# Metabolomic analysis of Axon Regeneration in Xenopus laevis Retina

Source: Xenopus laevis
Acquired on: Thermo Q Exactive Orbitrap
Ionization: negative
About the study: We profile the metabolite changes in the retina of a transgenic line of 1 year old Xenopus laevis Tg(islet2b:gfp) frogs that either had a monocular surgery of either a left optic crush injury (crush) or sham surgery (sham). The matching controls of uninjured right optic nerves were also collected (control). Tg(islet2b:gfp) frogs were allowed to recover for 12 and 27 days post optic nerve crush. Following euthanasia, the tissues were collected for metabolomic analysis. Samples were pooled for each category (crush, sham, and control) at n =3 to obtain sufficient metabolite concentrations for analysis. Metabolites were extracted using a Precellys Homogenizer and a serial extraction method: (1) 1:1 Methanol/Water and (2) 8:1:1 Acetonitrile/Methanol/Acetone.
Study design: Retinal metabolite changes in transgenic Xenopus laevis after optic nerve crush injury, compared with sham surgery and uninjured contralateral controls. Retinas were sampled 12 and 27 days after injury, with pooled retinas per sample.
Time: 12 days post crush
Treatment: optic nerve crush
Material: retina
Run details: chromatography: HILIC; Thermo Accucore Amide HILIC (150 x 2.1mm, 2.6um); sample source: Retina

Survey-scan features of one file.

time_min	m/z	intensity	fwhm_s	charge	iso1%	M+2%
4.23	207.8361	6.5e5	5	-	-	-
4.27	80.9735	1.1e7	8	-	-	-
4.29	172.0871	5.0e7	43	-	-	-
4.29	132.8667	8.3e6	7	-	-	-
4.29	218.0930	7.2e6	23	-	-	-
4.29	190.9277	6.3e6	4	1	4	5
4.29	134.8638	5.1e6	10	-	-	-
4.29	205.8391	5.1e6	6	1	2	92
4.29	193.8149	1.7e6	16	-	-	-
4.29	209.8332	1.6e6	6	-	-	-
4.29	198.8078	9.2e5	7	-	-	-
4.29	136.8608	8.5e5	10	-	-	-
4.29	90.9937	8.3e5	9	-	-	-
4.29	91.0109	8.0e5	13	-	-	-
4.29	219.8548	7.7e5	13	-	-	-
4.29	235.9258	7.6e5	4	-	-	-
4.29	196.8107	7.0e5	13	-	-	-
4.29	221.8519	6.6e5	14	-	-	-
4.29	215.8679	5.0e5	4	-	-	-
4.30	82.9706	4.3e6	18	-	-	-
4.30	134.8648	3.2e6	13	-	-	-
4.30	136.8620	2.0e6	12	-	-	-
4.32	91.0023	7.2e8	15	1	0	-
4.32	160.8411	1.0e7	15	-	-	-
4.32	189.9308	1.5e6	6	-	-	-
4.32	146.9376	1.2e6	5	-	-	-
4.32	186.1029	1.0e6	5	-	-	-
4.32	204.9435	7.3e5	6	-	-	-
4.32	158.8457	6.1e5	16	-	-	-
4.34	170.8699	5.4e5	10	-	-	-
4.36	105.0180	7.0e6	9	1	5	2
4.36	137.0080	2.8e6	18	-	-	-
4.36	75.0074	7.4e5	84	-	-	-
4.36	99.0074	4.8e5	32	-	-	-
4.37	158.9901	7.0e5	12	-	-	-
4.39	91.0023	7.1e8	9	1	2	-
4.41	162.8381	9.4e6	14	1	3	33
4.41	208.0641	3.6e6	16	-	-	-
4.41	189.9308	1.0e6	6	-	-	-
4.41	186.1029	7.9e5	21	-	-	-
4.41	200.1187	6.5e5	27	-	-	-
4.43	91.0023	5.1e8	4	-	-	-
4.43	137.0080	2.3e6	8	-	-	-
4.44	91.0023	6.6e8	4	-	-	-
4.46	164.8353	2.2e6	6	-	-	-
4.48	80.9735	1.4e7	10	-	-	-
4.48	162.8382	5.5e6	7	-	-	-
4.48	82.9706	4.7e6	14	-	-	-
4.48	568.2681	2.2e6	34	1	29	-
4.48	194.1027	1.7e6	18	-	-	-
4.51	91.0023	6.5e8	6	-	-	-
4.51	134.8934	7.0e5	5	-	-	-
4.53	135.0747	5.2e5	13	-	-	-
4.55	91.0023	6.3e8	6	1	0	-
4.57	136.8905	7.8e5	4	-	-	-
4.58	91.0023	6.9e8	14	1	0	-
4.60	208.0641	5.1e6	18	-	-	-
4.60	193.8149	1.9e6	17	-	-	-
4.60	210.0612	1.4e6	34	1	19	-
4.60	286.0809	8.3e5	18	1	15	-
4.62	197.8073	3.9e7	42	-	-	-
4.62	195.8102	3.1e7	41	1	2	-
4.62	199.8044	1.9e7	42	-	-	-
4.62	80.9735	1.0e7	4	-	-	-
4.62	189.9309	5.7e5	6	-	-	-
4.62	189.9204	4.8e5	6	-	-	-
4.64	91.0040	6.1e6	6	1	5	-
4.64	91.0049	1.2e6	10	-	-	-
4.64	91.0058	1.1e6	6	-	-	-
4.64	132.9223	4.9e5	5	-	-	-
4.65	116.9273	1.7e6	8	-	-	-
4.65	91.0109	8.3e5	16	-	-	-
4.65	179.8915	8.0e5	4	-	-	-
4.67	135.8937	7.7e5	5	-	-	-
4.67	189.9204	7.0e5	9	-	-	-
4.69	201.8014	4.2e6	39	-	-	-
4.69	91.0115	1.1e6	9	-	-	-
4.69	196.8107	6.5e5	9	-	-	-
4.71	132.9223	6.4e5	10	-	-	-
4.74	136.8906	3.2e6	6	-	-	-
4.74	153.8676	1.9e6	18	-	-	-
4.74	155.8647	1.2e6	17	-	-	-
4.74	198.8078	9.3e5	7	-	-	-
4.74	84.0078	7.1e5	14	-	-	-
4.74	169.8627	5.1e5	14	-	-	-
4.76	91.0023	6.9e8	12	-	-	-
4.76	134.8936	1.1e7	13	-	-	-
4.76	144.9224	5.5e6	14	1	1	3
4.76	116.9273	2.1e6	12	-	-	-
4.76	115.9195	2.0e6	12	-	-	-
4.76	135.8937	1.3e6	8	1	6	26
4.76	145.9226	6.4e5	14	-	-	-
4.76	132.8991	5.2e5	13	-	-	-
4.78	80.9736	1.1e7	12	-	-	-
4.78	82.9706	3.6e6	8	-	-	-
4.79	105.0181	6.2e6	31	-	-	-
4.79	90.9938	9.1e5	13	-	-	-
4.79	91.0113	9.1e5	9	-	-	-
4.79	91.0104	7.4e5	7	-	-	-
4.83	91.0023	6.4e8	4	-	-	-
4.85	173.0905	3.8e6	10	-	-	-
4.85	198.8078	7.7e5	7	-	-	-
4.86	172.0872	3.4e7	25	1	8	-
4.86	80.9735	1.0e7	10	-	-	-
4.86	205.8392	5.0e6	6	-	-	-
4.86	207.8363	4.6e6	5	-	-	-
4.86	193.8149	1.9e6	8	-	-	-
4.86	209.8333	1.4e6	6	-	-	-
4.86	189.9308	1.3e6	4	-	-	-
4.86	219.8549	8.4e5	8	-	-	-
4.86	221.8520	8.3e5	8	-	-	-
4.86	186.1029	6.5e5	4	-	-	-
4.86	196.8108	6.1e5	6	-	-	-
4.86	209.0676	5.3e5	5	-	-	-
4.88	162.8382	1.9e7	7	-	-	-
4.88	132.8668	8.9e6	7	-	-	-
4.88	190.9278	4.6e6	7	1	3	6
4.88	164.8352	4.6e6	4	-	-	-
4.88	134.8638	4.0e6	4	-	-	-
4.88	136.8620	2.4e6	7	-	-	-
4.88	137.0081	2.1e6	24	1	5	-
4.88	170.8700	1.0e6	8	-	-	-
4.88	158.8458	8.8e5	5	-	-	-
4.88	146.9376	7.6e5	7	-	-	-
4.88	286.0811	7.5e5	8	-	-	-
4.88	235.9259	6.9e5	4	-	-	-
4.88	82.9528	6.5e5	7	-	-	-
4.88	180.8989	6.3e5	5	-	-	-
4.88	204.9436	5.9e5	7	-	-	-
4.88	166.8323	5.3e5	8	-	-	-
4.88	84.0078	4.9e5	7	-	-	-
4.88	161.8414	4.8e5	38	-	-	-
4.90	91.0023	6.1e8	8	1	0	-
4.90	160.8411	1.4e7	5	-	-	-
4.90	134.8639	4.9e6	6	-	-	-
4.90	136.8609	9.1e5	8	-	-	-
4.91	164.8354	2.6e6	8	-	-	-
4.95	160.8412	2.0e7	5	-	-	-
4.95	80.9735	6.3e6	5	-	-	-
4.95	158.8458	1.3e6	3	-	-	-
4.95	172.8671	6.6e5	8	-	-	-
4.95	123.9009	5.3e5	8	-	-	-
4.95	163.8386	4.9e5	9	-	-	-
4.97	91.0023	1.9e8	5	-	-	-
4.97	93.0067	1.6e6	6	-	-	-
5.00	132.8668	6.1e6	4	-	-	-
5.05	160.8413	1.1e7	6	-	-	-
5.07	91.0023	1.4e8	14	1	0	-
5.09	172.0872	1.4e7	5	-	-	-
5.09	193.8151	8.5e5	8	-	-	-
5.12	132.8668	6.7e5	4	-	-	-
5.16	162.8383	1.2e6	5	-	-	-
5.18	91.0023	4.3e7	5	-	-	-
5.19	80.9736	2.4e6	8	-	-	-
5.19	193.8151	6.0e5	5	-	-	-
5.19	116.9274	5.8e5	4	-	-	-
5.21	91.0023	1.4e8	4	1	3	-
5.21	153.8677	6.6e5	3	-	-	-
5.21	214.1346	4.9e5	4	1	17	-
5.23	172.0872	2.8e7	4	1	10	-
5.23	112.9845	5.2e6	6	1	3	1
5.23	134.8936	4.2e6	4	-	-	-
5.23	144.9225	3.4e6	4	1	1	4
5.23	208.0643	2.0e6	4	1	11	30
5.23	136.8907	1.3e6	4	-	-	-
5.23	115.9196	1.1e6	4	-	-	-
5.23	116.9274	1.0e6	3	-	-	-
5.23	186.1031	5.6e5	4	1	15	-
5.23	200.1189	5.5e5	4	1	13	-
5.23	189.9206	5.2e5	4	-	-	-
5.25	91.0024	1.9e8	3	1	2	-
5.25	105.0181	2.1e6	6	-	-	-
5.25	118.9297	1.6e6	4	-	-	-
5.25	82.9529	7.0e5	5	-	-	-
5.25	136.8908	5.6e5	6	-	-	-
5.25	219.0966	5.3e5	4	-	-	-
5.28	91.0023	9.3e7	5	-	-	-
5.30	91.0023	1.1e8	4	-	-	-
5.30	130.9567	6.1e5	6	-	-	-
5.32	93.0067	8.0e5	9	-	-	-
5.35	91.0023	1.0e8	5	-	-	-
5.35	128.9585	4.7e6	6	-	-	-
5.35	112.9845	2.3e6	8	-	-	-
5.40	128.9587	3.6e6	6	-	-	-
5.49	80.9735	1.2e6	5	-	-	-
5.49	92.0059	7.3e5	4	-	-	-
5.51	112.9844	2.3e6	6	-	-	-
5.53	144.9225	1.7e6	8	-	-	-
5.53	134.8937	6.6e5	15	-	-	-
5.53	243.9679	6.3e5	4	-	-	-
5.54	91.0023	7.8e7	10	1	0	1
5.54	112.9844	3.5e6	7	-	-	-
5.54	218.0931	1.8e6	6	1	12	1
5.54	105.0181	1.2e6	6	-	-	-
5.54	89.0232	6.8e5	5	1	3	13
5.56	91.0024	7.3e7	13	1	0	1
5.56	123.9010	8.3e5	4	-	-	-
5.56	215.0324	7.4e5	5	-	-	-
5.61	91.0023	1.2e7	4	-	-	-
5.63	132.8667	6.4e6	5	-	-	-
